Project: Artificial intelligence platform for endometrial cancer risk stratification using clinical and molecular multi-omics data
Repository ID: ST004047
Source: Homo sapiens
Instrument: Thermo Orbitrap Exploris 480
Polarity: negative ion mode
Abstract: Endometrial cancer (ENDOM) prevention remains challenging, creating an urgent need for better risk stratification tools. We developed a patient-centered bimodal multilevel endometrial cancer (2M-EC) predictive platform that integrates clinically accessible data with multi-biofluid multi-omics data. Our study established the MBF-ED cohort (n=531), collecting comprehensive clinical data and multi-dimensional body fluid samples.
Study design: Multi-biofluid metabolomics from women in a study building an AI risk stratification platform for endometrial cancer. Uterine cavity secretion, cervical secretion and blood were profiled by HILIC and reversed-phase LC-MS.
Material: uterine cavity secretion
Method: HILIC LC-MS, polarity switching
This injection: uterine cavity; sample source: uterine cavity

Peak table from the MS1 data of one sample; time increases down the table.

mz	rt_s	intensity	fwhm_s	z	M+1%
429.194	34	1.2e6	5	-	-
162.940	34	1.1e6	3	-	-
416.284	34	1.1e6	2	-	-
118.041	34	1.1e6	5	-	-
283.228	34	9.4e5	4	-	-
157.052	34	9.3e5	3	-	-
163.026	34	9.0e5	3	-	-
249.153	34	7.5e5	4	-	-
134.895	34	6.6e5	3	-	-
250.076	34	3.5e6	2	-	-
220.101	34	3.2e6	2	-	-
733.481	34	2.0e6	2	-	-
376.253	34	1.6e6	3	-	-
227.108	34	1.4e6	3	-	-
162.056	34	1.3e6	4	-	-
172.052	34	9.7e5	4	-	-
159.057	34	6.5e5	4	-	-
245.804	34	6.4e5	3	-	-
281.212	34	4.7e5	4	-	-
528.178	35	3.3e6	3	1	29
241.974	35	3.1e6	5	-	-
144.992	35	2.4e6	3	-	-
360.222	35	2.3e6	4	-	-
144.046	35	1.3e6	3	-	-
138.020	35	1.3e6	3	-	-
145.052	35	1.1e6	3	-	-
151.040	35	1.0e6	3	-	-
106.041	35	9.3e5	5	-	-
195.139	35	7.8e5	7	-	-
713.511	36	3.7e6	3	1	55
215.050	36	2.6e6	5	-	-
92.025	36	2.5e6	5	-	-
157.996	36	2.4e6	3	-	-
236.060	36	1.9e6	3	-	-
471.113	36	1.9e6	4	-	-
348.221	36	1.7e6	3	-	-
146.025	36	1.7e6	3	-	-
395.390	36	1.6e6	3	-	-
496.247	36	1.3e6	3	-	-
198.041	36	1.3e6	3	-	-
487.087	36	1.3e6	4	-	-
95.025	36	6.6e5	4	-	-
476.278	36	3.1e6	3	-	-
179.035	36	3.0e6	2	-	-
474.263	36	2.7e6	3	-	-
289.169	36	2.3e6	3	-	-
659.465	36	2.0e6	3	-	-
381.374	36	1.9e6	3	-	-
107.050	36	1.7e6	3	-	-
288.778	36	1.7e6	7	-	-
169.018	36	1.3e6	3	-	-
137.011	36	1.3e6	3	-	-
355.285	36	1.1e6	4	-	-
766.510	36	1.0e6	3	-	-
785.528	36	9.4e5	3	-	-
242.061	36	9.0e5	4	-	-
390.005	36	6.4e5	5	-	-
183.139	36	5.6e5	3	-	-
226.067	37	3.5e6	4	-	-
211.025	37	3.5e6	3	-	-
353.343	37	3.2e6	3	-	-
393.374	37	2.3e6	3	-	-
439.380	37	2.1e6	3	-	-
167.035	37	1.8e6	4	-	-
415.322	37	1.7e6	3	-	-
289.203	37	1.7e6	3	-	-
96.168	37	1.6e6	3	-	-
123.045	37	1.4e6	3	-	-
314.103	37	1.4e6	3	-	-
379.358	37	1.2e6	3	-	-
96.280	37	9.4e5	3	-	-
290.776	37	4.9e5	5	-	-
274.112	38	3.1e6	4	-	-
127.948	38	2.8e6	3	-	-
182.046	38	2.7e6	3	-	-
133.992	38	2.1e6	5	-	-
368.362	38	2.1e6	2	-	-
839.487	38	1.6e6	3	-	-
73.030	38	1.2e6	5	-	-
121.972	38	1.2e6	7	-	-
762.508	38	9.4e5	6	-	-
112.004	38	7.3e5	4	-	-
325.311	38	2.3e6	2	-	-
312.823	38	2.2e6	7	-	-
816.491	38	1.1e6	3	-	-
91.059	39	2.9e6	4	-	-
825.558	39	2.2e6	4	-	-
90.835	39	2.1e6	3	-	-
383.353	40	3.6e6	5	-	-
315.041	40	3.1e6	13	-	-
379.322	40	2.9e6	3	-	-
765.506	40	2.4e6	7	-	-
85.725	40	2.2e6	3	-	-
230.049	41	3.2e6	5	-	-
386.172	41	2.8e6	4	-	-
232.028	42	3.2e6	5	-	-
136.991	42	2.8e6	4	-	-
136.943	42	3.7e6	3	-	-
218.024	45	3.1e6	3	-	-
390.184	45	2.6e6	3	-	-
477.395	46	3.0e6	2	-	-
905.604	46	2.9e6	2	-	-
533.457	46	2.0e6	3	-	-
451.380	46	1.9e6	3	-	-
567.464	46	3.8e6	2	-	-
461.327	46	3.5e6	3	-	-
167.108	46	3.2e6	4	-	-
215.165	46	3.0e6	3	-	-
365.269	46	2.9e6	2	-	-
141.092	46	2.6e6	2	-	-
203.083	46	1.9e6	3	-	-
333.206	46	1.8e6	2	-	-
329.234	46	1.4e6	4	-	-
814.561	47	3.5e6	2	-	-
892.606	47	3.3e6	2	-	-
716.523	47	2.9e6	5	-	-
796.515	47	2.4e6	4	-	-
838.480	47	1.8e6	3	-	-
90.732	47	1.8e6	2	-	-
883.534	48	3.5e6	5	-	-
808.516	48	2.7e6	5	-	-
832.512	48	2.1e6	3	-	-
909.551	48	1.4e6	2	-	-
721.480	48	1.3e6	2	-	-
698.484	48	1.2e6	3	-	-
78.922	48	1.2e6	6	-	-
158.061	48	9.3e5	22	-	-
311.296	48	7.4e5	8	-	-
270.252	48	5.2e5	8	-	-
249.186	48	5.1e5	5	-	-
169.850	48	4.6e5	5	-	-
337.236	49	3.2e6	7	-	-
180.842	49	1.7e6	9	-	-
96.960	49	1.5e6	17	-	-
76.970	49	1.3e6	17	-	-
285.271	49	1.3e6	9	-	-
121.041	49	1.2e6	3	-	-
286.740	49	1.2e6	9	-	-
278.221	49	7.1e5	6	-	-
223.170	49	6.4e5	11	-	-
209.085	49	6.0e5	14	-	-
136.943	49	5.8e5	7	-	-
78.923	49	5.6e5	4	-	-
164.039	49	4.6e5	9	-	-
196.994	49	4.0e5	6	-	-
100.004	50	2.6e6	11	-	-
217.035	50	1.7e6	9	-	-
78.916	50	1.1e6	5	-	-
255.250	50	9.2e5	7	-	-
533.143	50	8.6e5	7	-	-
114.020	50	8.0e5	23	-	-
172.958	50	7.7e5	18	-	-
306.252	50	7.5e5	7	-	-
284.742	50	7.3e5	6	-	-
255.219	50	7.1e5	5	-	-
343.995	50	6.1e5	13	-	-
419.257	50	6.1e5	5	-	-
369.174	50	5.4e5	11	-	-
154.947	50	5.1e5	13	-	-
196.910	50	4.7e5	6	-	-
288.738	50	4.5e5	5	-	-
387.185	50	4.0e5	5	-	-
240.900	50	3.7e5	3	-	-
363.252	50	1.1e6	9	-	-
345.231	50	1.0e6	9	-	-
361.236	50	9.4e5	8	-	-
182.825	50	9.0e5	5	-	-
329.249	50	8.4e5	8	-	-
255.215	50	7.5e5	8	-	-
910.616	50	6.7e5	7	-	-
213.186	50	6.1e5	9	-	-
248.973	50	3.5e5	12	-	-
283.256	51	1.9e6	10	-	-
228.205	51	1.1e6	7	-	-
331.264	51	1.1e6	9	-	-
385.236	51	4.6e5	6	-	-
157.014	52	1.3e6	7	-	-
112.955	52	1.2e6	11	-	-
338.240	52	7.2e5	6	-	-
232.011	52	5.7e5	26	-	-
143.071	52	5.4e5	9	-	-
73.996	52	5.3e5	6	-	-
391.225	52	4.6e5	3	-	-
371.172	52	4.0e5	4	-	-
353.210	52	3.7e5	7	-	-
131.063	52	3.5e5	3	-	-
264.018	52	3.2e5	5	-	-
208.029	52	9.5e5	6	-	-
142.982	52	6.7e5	5	-	-
323.225	52	5.9e5	5	-	-
474.263	52	5.8e5	32	-	-
185.155	52	4.7e5	6	-	-
370.242	52	4.6e5	4	-	-
229.039	52	4.6e5	5	-	-
347.228	52	4.1e5	4	-	-
421.226	52	3.2e5	6	-	-
293.189	52	3.0e5	4	-	-
131.060	53	1.4e6	7	-	-
211.059	53	1.4e6	9	-	-
765.509	53	6.6e5	7	-	-
244.932	53	4.3e5	4	-	-
116.035	53	4.3e5	7	-	-
120.975	53	4.1e5	7	-	-
398.273	53	3.9e5	6	-	-
328.167	53	3.5e5	5	-	-
81.953	53	2.8e5	3	-	-
115.004	54	3.2e6	6	-	-
361.200	54	2.0e6	7	-	-
112.004	54	1.3e6	92	-	-
188.111	54	9.5e5	6	-	-
617.475	54	5.0e5	13	-	-
335.075	54	4.6e5	4	-	-
362.192	54	4.1e5	7	-	-
239.127	54	3.2e5	5	-	-
163.040	54	1.4e6	5	-	-
769.502	54	1.2e6	7	-	-
71.014	54	1.2e6	5	-	-
281.101	54	1.2e6	6	-	-
85.066	54	8.8e5	9	-	-
218.049	54	8.8e5	10	-	-
120.020	54	7.4e5	66	-	-
377.246	54	5.7e5	3	-	-
106.981	54	5.5e5	8	-	-
200.002	54	5.2e5	9	-	-
335.181	54	4.8e5	7	-	-
236.079	54	4.6e5	3	-	-
906.609	54	4.4e5	7	-	-
215.995	54	3.9e5	8	-	-
202.029	54	3.6e5	6	-	-
747.518	55	3.6e6	5	-	-
164.035	55	3.2e6	18	1	14
319.170	55	2.4e6	7	1	21
106.041	55	1.6e6	23	-	-
117.019	55	1.5e6	11	-	-
148.040	55	1.2e6	33	-	-
120.045	55	1.1e6	20	-	-
452.284	55	1.0e6	7	-	-
783.518	55	9.8e5	7	1	47
276.091	55	9.1e5	9	-	-
807.518	55	8.7e5	5	-	-
435.288	55	8.4e5	6	-	-
745.503	55	8.2e5	5	-	-
91.055	55	7.0e5	7	-	-
313.119	55	6.8e5	11	-	-
407.278	55	5.6e5	5	-	-
522.323	55	5.5e5	3	-	-
236.023	55	5.4e5	11	-	-
149.003	55	5.1e5	6	-	-
156.981	55	5.1e5	21	-	-
172.040	55	4.3e5	7	-	-
950.634	55	4.3e5	5	-	-
155.002	55	4.0e5	19	-	-
368.263	55	3.9e5	3	-	-
353.233	55	3.6e5	26	-	-
248.060	55	3.3e5	5	-	-
257.212	55	3.1e5	5	-	-
178.055	56	2.9e6	7	-	-
407.257	56	2.3e6	4	1	19
208.061	56	1.9e6	6	-	-
356.263	56	1.8e6	5	1	23
346.181	56	1.7e6	6	-	-
379.216	56	1.2e6	9	-	-
234.044	56	9.7e5	10	-	-
228.051	56	8.7e5	11	-	-
88.004	56	7.1e5	67	-	-
267.085	56	6.2e5	6	-	-
164.002	56	6.0e5	6	-	-
494.292	56	5.5e5	3	-	-
401.200	56	5.1e5	9	-	-
480.276	56	4.9e5	4	-	-
761.533	56	4.8e5	3	-	-
253.810	56	4.6e5	27	-	-
170.127	56	4.5e5	4	-	-
226.181	56	4.4e5	3	-	-
99.020	56	4.4e5	15	-	-
195.139	56	4.1e5	8	-	-
222.080	56	3.9e5	5	-	-
476.383	56	3.7e5	24	-	-
177.034	56	3.4e6	11	-	-
164.072	56	2.0e6	7	-	-
185.118	56	1.5e6	9	-	-
211.134	56	1.4e6	4	-	-
424.253	56	1.1e6	7	-	-
199.061	56	1.0e6	9	-	-
267.196	56	8.6e5	6	-	-
229.145	56	6.8e5	3	-	-
552.273	56	6.0e5	4	-	-
129.031	56	5.2e5	13	-	-
296.231	56	5.0e5	7	-	-
233.067	56	4.8e5	13	-	-
120.975	56	3.6e5	9	-	-
309.171	57	3.1e6	5	1	16
187.134	57	2.8e6	5	-	-
151.007	57	2.2e6	10	-	-
293.176	57	2.0e6	8	-	-
332.081	57	1.9e6	7	-	-
218.024	57	1.6e6	30	-	-
314.216	57	1.5e6	4	-	-
236.105	57	1.3e6	7	-	-
328.232	57	1.3e6	5	-	-
241.181	57	1.3e6	6	-	-
173.046	57	1.1e6	9	-	-
182.013	57	1.1e6	9	-	-
221.155	57	1.1e6	7	-	-
425.200	57	8.1e5	9	-	-
265.026	57	7.3e5	8	-	-
163.007	57	6.9e5	11	-	-
197.043	57	6.5e5	7	-	-
471.252	57	6.4e5	5	-	-
451.379	57	4.9e5	4	-	-
449.268	58	3.5e6	5	1	24
451.283	58	3.3e6	5	-	-
274.039	58	2.5e6	7	-	-
279.614	58	2.2e6	7	2	30
528.273	58	1.7e6	4	-	-
225.111	58	1.4e6	7	-	-
447.252	58	1.4e6	6	1	25
279.197	58	1.3e6	6	-	-
313.238	58	1.2e6	9	-	-
239.165	58	1.2e6	6	-	-
343.141	58	1.1e6	6	-	-
167.108	58	1.0e6	8	-	-
71.050	58	9.7e5	8	-	-
545.421	58	9.6e5	6	1	37
315.254	58	9.2e5	6	-	-
1037.684	58	8.2e5	6	-	-
993.658	58	7.8e5	5	-	-
455.247	58	6.1e5	7	-	-
241.073	58	5.3e5	9	-	-
786.506	58	5.1e5	10	-	-
433.332	58	4.6e5	10	-	-
515.373	58	4.2e5	13	-	-
238.003	58	4.1e5	7	-	-
794.568	58	3.6e5	8	-	-
99.009	58	2.5e6	13	-	-
501.395	58	2.0e6	11	1	39
431.317	58	1.9e6	5	1	40
508.305	58	1.8e6	4	1	35
539.431	58	1.6e6	5	1	38
296.187	58	1.5e6	6	-	-
135.031	58	1.3e6	24	-	-
181.018	58	9.8e5	7	-	-
450.367	58	5.5e5	17	-	-
216.045	58	4.5e5	12	-	-
246.055	58	4.2e5	9	-	-
533.384	58	4.0e5	6	-	-
561.414	58	4.0e5	5	-	-
550.456	58	3.8e5	7	-	-
423.252	59	3.3e6	7	-	-
311.223	59	3.3e6	9	1	24
559.473	59	2.6e6	8	1	44
331.249	59	1.6e6	4	-	-
506.289	59	1.3e6	5	-	-
241.040	59	1.2e6	15	-	-
579.439	59	1.1e6	7	1	46
190.087	59	1.1e6	9	-	-
421.332	59	1.0e6	13	-	-
190.029	59	9.0e5	11	-	-
303.066	59	8.4e5	7	-	-
219.045	59	7.8e5	16	-	-
229.098	59	7.3e5	7	-	-
1081.710	59	7.0e5	5	-	-
471.347	59	6.9e5	11	-	-
208.065	59	6.7e5	6	-	-
531.442	59	6.2e5	7	-	-
236.096	59	5.8e5	51	-	-
423.348	59	5.5e5	12	-	-
191.013	59	4.6e5	13	-	-
490.362	59	4.3e5	13	-	-
597.450	59	4.2e5	22	-	-
309.206	59	4.1e5	18	-	-
166.014	59	3.9e5	8	-	-
212.023	59	3.8e5	8	-	-
492.378	59	3.4e5	9	-	-
723.516	59	3.3e5	5	-	-
281.152	60	3.1e6	3	-	-
95.025	60	2.0e6	81	-	-
391.285	60	1.7e6	11	1	30
605.406	60	1.6e6	4	1	35
503.411	60	1.2e6	14	1	52
243.196	60	1.0e6	9	-	-
615.461	60	8.7e5	9	-	-
253.029	60	7.7e5	9	-	-
464.347	60	6.6e5	7	-	-
298.257	60	6.5e5	5	-	-
469.330	60	5.8e5	16	-	-
581.454	60	5.1e5	5	-	-
213.012	60	4.5e5	5	-	-
224.093	60	4.5e5	7	-	-
578.487	60	4.4e5	13	-	-
417.301	60	4.4e5	17	-	-
869.610	60	4.3e5	9	-	-
135.065	60	3.9e5	17	-	-
523.377	60	3.7e5	5	-	-
466.362	60	3.7e5	8	-	-
538.420	60	3.6e5	6	-	-
770.568	60	3.2e5	3	-	-
161.046	60	3.2e5	15	-	-
129.092	60	2.5e6	10	-	-
591.390	60	1.9e6	4	1	35
